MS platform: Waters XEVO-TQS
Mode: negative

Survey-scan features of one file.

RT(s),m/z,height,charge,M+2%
18,168.819,1.8e6,-,-
21,173.300,2.2e6,-,-
32,201.790,2.2e6,-,-
32,175.157,2.2e6,-,-
32,420.919,2.1e6,-,-
37,217.859,1.9e6,-,-
37,288.215,1.8e6,-,-
40,135.975,1.8e6,-,-
40,168.883,1.8e6,-,-
42,240.970,1.7e6,-,-
42,99.738,1.6e6,-,-
45,218.179,1.7e6,-,-
47,201.726,2.1e6,-,-
47,310.749,2.0e6,-,-
47,170.996,1.9e6,-,-
50,160.880,2.1e6,-,-
50,238.921,1.8e6,-,-
53,479.683,1.8e6,-,-
53,195.132,1.7e6,-,-
55,241.034,2.1e6,-,-
55,298.458,1.9e6,-,-
61,324.705,2.2e6,-,-
63,236.617,2.2e6,-,-
63,151.405,2.1e6,-,-
66,168.819,2.2e6,-,-
66,240.842,2.2e6,-,-
66,352.808,2.0e6,-,-
66,399.091,1.8e6,-,-
69,632.540,2.0e6,-,-
69,118.753,2.0e6,-,-
69,256.783,1.6e6,-,-
71,339.045,2.1e6,-,-
71,241.226,2.1e6,-,-
71,222.788,2.0e6,-,-
74,220.996,1.7e6,-,-
76,264.913,2.2e6,-,-
76,180.343,2.1e6,-,-
76,399.347,2.1e6,-,-
76,287.959,2.0e6,-,-
76,339.301,1.9e6,-,-
79,174.517,2.2e6,-,-
82,396.850,2.1e6,-,-
82,256.718,1.8e6,-,-
84,420.919,2.1e6,-,-
84,338.981,2.0e6,-,-
84,202.174,2.0e6,-,-
87,154.542,2.0e6,-,-
87,399.027,1.8e6,-,-
90,264.977,2.2e6,-,-
90,154.734,2.2e6,-,-
90,269.138,2.0e6,-,-
90,94.808,2.0e6,-,-
90,398.643,1.9e6,-,-
92,299.226,2.0e6,-,-
95,123.747,1.5e6,-,-
95,236.809,1.4e6,-,-
98,398.899,2.2e6,-,-
98,338.725,2.1e6,-,-
98,240.842,2.0e6,-,-
98,576.276,2.0e6,-,-
98,196.988,1.7e6,-,-
100,154.862,2.1e6,-,-
100,157.103,2.1e6,-,-
100,254.542,2.0e6,-,-
100,324.961,2.0e6,-,-
100,420.791,1.9e6,-,-
100,310.749,1.8e6,-,-
100,174.453,1.5e6,-,-
103,632.220,2.1e6,-,-
103,284.502,2.0e6,-,-
103,399.155,1.4e6,-,-
105,170.804,2.1e6,-,-
105,170.868,1.9e6,-,-
105,292.889,1.8e6,-,-
105,310.685,1.8e6,-,-
108,268.754,2.1e6,-,-
108,632.476,2.1e6,-,-
111,310.877,1.9e6,-,-
111,171.188,1.7e6,-,-
111,632.092,1.6e6,-,-
113,152.045,1.9e6,-,-
113,172.276,1.8e6,-,-
113,310.813,1.8e6,-,-
113,136.104,1.7e6,-,-
113,62.347,1.6e6,-,-
116,168.819,2.2e6,-,-
116,234.760,2.2e6,-,-
116,325.345,2.1e6,-,-
116,232.007,1.9e6,-,-
116,252.813,1.6e6,-,-
116,160.752,1.5e6,-,-
116,421.432,1.2e6,-,-
119,136.168,1.9e6,-,-
121,240.906,1.6e6,-,-
121,269.138,1.4e6,-,-
127,339.109,1.9e6,-,-
127,324.705,1.6e6,-,-
127,93.080,1.6e6,-,-
127,311.133,1.5e6,-,-
127,174.709,1.5e6,-,-
127,234.568,1.1e6,-,-
127,125.988,1.1e6,-,-
129,398.643,2.1e6,-,-
129,399.091,1.8e6,-,-
129,164.593,1.8e6,-,-
129,241.098,1.7e6,-,-
129,123.491,1.4e6,-,-
132,156.847,1.9e6,-,-
132,265.169,1.8e6,-,-
132,170.548,1.7e6,-,-
134,234.952,1.9e6,-,-
134,168.627,1.9e6,-,-
134,93.016,1.8e6,-,-
134,240.970,1.8e6,-,-
134,125.924,1.8e6,-,-
134,311.005,1.7e6,-,-
134,235.016,1.5e6,-,-
134,227.014,1.5e6,-,-
137,268.946,2.0e6,-,-
137,399.027,1.8e6,-,-
137,226.950,1.8e6,-,-
137,135.847,1.6e6,-,-
137,632.348,1.5e6,-,-
137,253.133,1.4e6,-,-
137,120.738,1.4e6,-,-
140,284.438,2.1e6,-,-
140,124.067,2.1e6,-,-
140,499.207,2.0e6,-,-
140,171.380,2.0e6,-,-
140,124.195,2.0e6,-,-
140,159.088,1.5e6,-,-
140,200.637,1.1e6,-,-
142,398.707,1.8e6,-,-
142,311.390,1.8e6,-,-
142,119.073,1.6e6,-,-
142,137.000,1.6e6,-,-
142,310.685,1.0e6,-,-
145,264.849,1.9e6,-,-
145,479.619,1.5e6,-,-
145,121.186,1.5e6,-,-
145,235.208,1.4e6,-,-
145,123.683,1.4e6,-,-
148,158.960,2.1e6,-,-
148,170.868,1.9e6,-,-
148,451.646,1.7e6,-,-
148,135.719,1.5e6,-,-
148,120.610,1.0e6,-,-
148,125.412,8.4e5,-,-
150,632.412,1.5e6,-,-
153,256.526,2.2e6,-,-
153,121.250,2.0e6,-,-
153,158.575,1.7e6,-,-
153,92.888,1.7e6,-,-
153,233.160,1.5e6,-,-
153,632.156,1.3e6,-,-
153,160.880,1.0e6,-,-
156,157.103,1.6e6,-,-
156,231.879,1.6e6,-,-
156,116.512,1.4e6,-,-
156,575.828,1.0e6,-,-
158,200.509,1.9e6,-,-
158,169.011,1.7e6,-,-
158,576.212,1.6e6,-,-
158,168.563,1.2e6,-,-
158,170.355,1.1e6,-,-
158,135.591,1.0e6,-,-
161,325.153,2.2e6,-,-
161,576.148,1.9e6,-,-
161,146.411,1.8e6,-,-
161,170.932,1.7e6,-,-
161,216.386,1.6e6,-,-
161,264.913,1.3e6,-,-
161,136.680,1.2e6,-,-
161,119.009,1.2e6,-,-
161,339.301,1.1e6,-,-
163,310.941,2.1e6,-,-
163,147.244,2.0e6,-,-
163,324.769,1.8e6,-,-
163,265.041,1.7e6,-,-
163,115.232,1.0e6,-,-
166,241.034,1.3e6,-,-
166,324.961,1.1e6,-,-
169,180.343,2.0e6,-,-
169,125.668,2.0e6,-,-
169,158.639,1.9e6,-,-
169,217.411,1.5e6,-,-
169,265.297,1.5e6,-,-
169,631.900,1.2e6,-,-
169,135.847,1.2e6,-,-
169,156.655,1.1e6,-,-
171,498.247,2.1e6,-,-
171,269.010,1.4e6,-,-
171,632.092,1.0e6,-,-
174,233.096,1.8e6,-,-
174,125.860,1.7e6,-,-
174,160.816,1.7e6,-,-
174,311.326,1.4e6,-,-
174,325.089,1.1e6,-,-
177,232.007,2.2e6,-,-
177,124.131,1.7e6,-,-
177,255.886,1.5e6,-,-
177,253.197,1.0e6,-,-
179,136.872,1.7e6,-,-
179,173.108,1.7e6,-,-
179,398.643,1.6e6,-,-
182,399.027,2.0e6,-,-
182,253.261,1.9e6,-,-
182,114.528,1.9e6,-,-
182,172.148,1.7e6,-,-
182,116.640,1.5e6,-,-
182,498.311,1.4e6,-,-
182,125.988,1.3e6,-,-
185,232.071,2.1e6,-,-
185,398.899,1.5e6,-,-
185,156.911,1.4e6,-,-
185,240.778,1.1e6,-,-
187,479.107,2.1e6,-,-
187,136.040,1.8e6,-,-
187,168.627,1.5e6,-,-
187,324.833,1.1e6,-,-
187,311.198,9.8e5,-,-
190,232.391,2.0e6,-,-
190,118.753,9.4e5,-,-
192,264.977,1.2e6,-,-
192,576.660,9.7e5,-,-
195,135.719,1.8e6,-,-
195,265.361,1.3e6,-,-
195,172.276,1.2e6,-,-
195,632.156,1.1e6,-,-
198,170.804,1.0e6,-,-
200,398.963,2.2e6,-,-
200,284.438,1.9e6,-,-
200,170.612,1.8e6,-,-
200,398.835,1.4e6,-,-
203,169.011,1.9e6,-,-
203,88.726,1.3e6,-,-
203,168.563,1.2e6,-,-
203,233.224,1.1e6,-,-
206,116.576,1.4e6,-,-
206,248.908,1.0e6,-,-
208,59.402,1.4e6,-,-
208,264.913,1.2e6,-,-
208,253.069,1.1e6,-,-
211,89.110,1.8e6,-,-
211,399.283,1.8e6,-,-
211,126.116,1.5e6,-,-
211,299.226,1.1e6,-,-
211,280.789,1.0e6,-,-
213,116.769,1.9e6,-,-
213,478.851,1.8e6,-,-
213,158.703,1.6e6,-,-
213,226.950,1.1e6,-,-
213,203.070,8.0e5,-,-
216,151.469,1.7e6,-,-
216,117.153,1.4e6,-,-
216,398.771,1.3e6,-,-
216,399.219,1.3e6,-,-
219,123.619,1.9e6,-,-
219,479.043,1.8e6,-,-
219,137.064,1.2e6,-,-
219,576.276,1.2e6,-,-
219,92.759,1.0e6,-,-
219,256.526,9.0e5,-,-
221,232.647,1.6e6,-,-
221,498.375,1.6e6,-,-
221,232.583,1.6e6,-,-
221,299.098,1.4e6,-,-
221,201.406,1.2e6,-,-
221,161.136,9.9e5,-,-
224,172.340,1.7e6,-,-
224,265.233,1.6e6,-,-
224,576.020,1.6e6,-,-
224,231.943,1.5e6,-,-
224,265.041,1.0e6,-,-
227,146.475,2.0e6,-,-
227,137.128,1.1e6,-,-
229,136.808,1.6e6,-,-
229,136.040,1.5e6,-,-
229,174.901,1.2e6,-,-
229,292.953,8.6e5,-,-
232,135.015,1.5e6,-,-
232,173.044,1.5e6,-,-
232,157.039,1.4e6,-,-
232,118.881,1.4e6,-,-
232,196.988,9.0e5,-,-
235,241.098,1.9e6,-,-
235,116.448,1.4e6,-,-
235,451.646,1.2e6,-,-
235,125.412,1.1e6,-,-
235,134.951,1.0e6,-,-
237,125.604,1.7e6,-,-
237,125.732,1.6e6,-,-
237,94.808,8.4e5,-,-
237,170.932,8.3e5,-,-
240,62.347,2.2e6,-,-
240,123.555,1.7e6,-,-
240,200.509,1.7e6,-,-
240,231.623,1.7e6,-,-
240,128.101,1.6e6,-,-
240,232.519,1.5e6,-,-
240,253.133,1.5e6,-,-
240,231.879,1.4e6,-,-
240,158.832,1.4e6,-,-
240,123.491,1.1e6,-,-
240,281.109,1.0e6,-,-
240,88.790,1.0e6,-,-
242,116.640,2.0e6,-,-
242,256.462,1.8e6,-,-
242,157.231,1.6e6,-,-
242,94.680,1.2e6,-,-
242,298.970,9.2e5,-,-
245,498.951,1.8e6,-,-
245,125.860,1.5e6,-,-
245,159.088,1.5e6,-,-
245,125.668,1.4e6,-,-
245,264.785,1.1e6,-,-
245,155.118,9.1e5,-,-
248,284.054,1.6e6,-,-
248,125.796,1.6e6,-,-
248,283.926,1.4e6,-,-
250,124.131,2.0e6,-,-
250,283.990,1.7e6,-,-
250,136.936,1.6e6,-,-
250,117.217,1.4e6,-,-
253,256.142,2.0e6,-,-
253,498.311,1.9e6,-,-
253,172.852,1.7e6,-,-
253,499.143,1.7e6,-,-
253,89.110,1.7e6,-,-
253,233.288,1.6e6,-,-
253,499.079,1.4e6,-,-
253,134.823,1.4e6,-,-
256,256.270,2.0e6,-,-
256,137.192,1.9e6,-,-
256,117.153,1.9e6,-,-
256,125.988,1.5e6,-,-
256,477.635,1.4e6,-,-
256,284.182,1.4e6,-,-
256,200.445,1.3e6,-,-
256,268.946,1.3e6,-,-
256,498.247,1.2e6,-,-
258,89.174,2.2e6,-,-
258,231.943,1.6e6,-,-
258,398.963,1.3e6,-,-
258,135.975,1.3e6,-,-
258,324.961,1.2e6,-,-
258,180.343,1.1e6,-,-
258,152.301,8.4e5,-,-
261,233.096,2.1e6,-,-
261,117.089,2.1e6,-,-
261,135.655,2.0e6,-,-
261,479.235,1.8e6,-,-
261,231.751,1.6e6,-,-
261,233.224,1.5e6,-,-
261,172.724,1.5e6,-,-
261,266.769,8.6e5,-,-
264,137.064,1.6e6,-,-
264,135.719,1.6e6,-,-
264,256.334,1.6e6,-,-
264,114.464,1.3e6,-,-
264,171.444,1.2e6,-,-
266,232.967,2.2e6,-,-
266,168.627,1.9e6,-,-
266,141.417,1.9e6,-,-
266,121.378,1.1e6,-,-
266,217.731,1.0e6,-,-
269,232.583,1.9e6,-,-
269,123.747,1.9e6,-,-
269,217.859,1.7e6,-,-
269,118.945,1.4e6,-,-
269,88.982,1.3e6,-,-
269,232.135,1.2e6,-,-
269,266.961,1.0e6,-,-
269,132.710,1.0e6,-,-
269,231.687,1.0e6,-,-
269,232.071,8.9e5,-,-
271,451.518,1.0e6,-,-
274,172.596,2.0e6,-,-
274,156.847,1.7e6,-,-
274,451.198,1.3e6,-,-
274,203.134,9.8e5,-,-
274,220.868,6.6e5,-,-
277,118.689,1.9e6,-,-
277,171.700,1.7e6,-,-
277,449.597,1.7e6,-,-
277,126.116,1.5e6,-,-
277,252.877,1.5e6,-,-
277,399.347,1.5e6,-,-
277,127.973,1.4e6,-,-
277,283.926,1.3e6,-,-
277,89.238,1.2e6,-,-
277,256.526,1.2e6,-,-
277,281.109,1.1e6,-,-
277,217.475,1.1e6,-,-
277,168.947,9.0e5,-,-
279,399.155,1.6e6,-,-
279,92.695,1.2e6,-,-
279,257.103,1.0e6,-,-
279,232.455,9.9e5,-,-
279,240.842,8.5e5,-,-
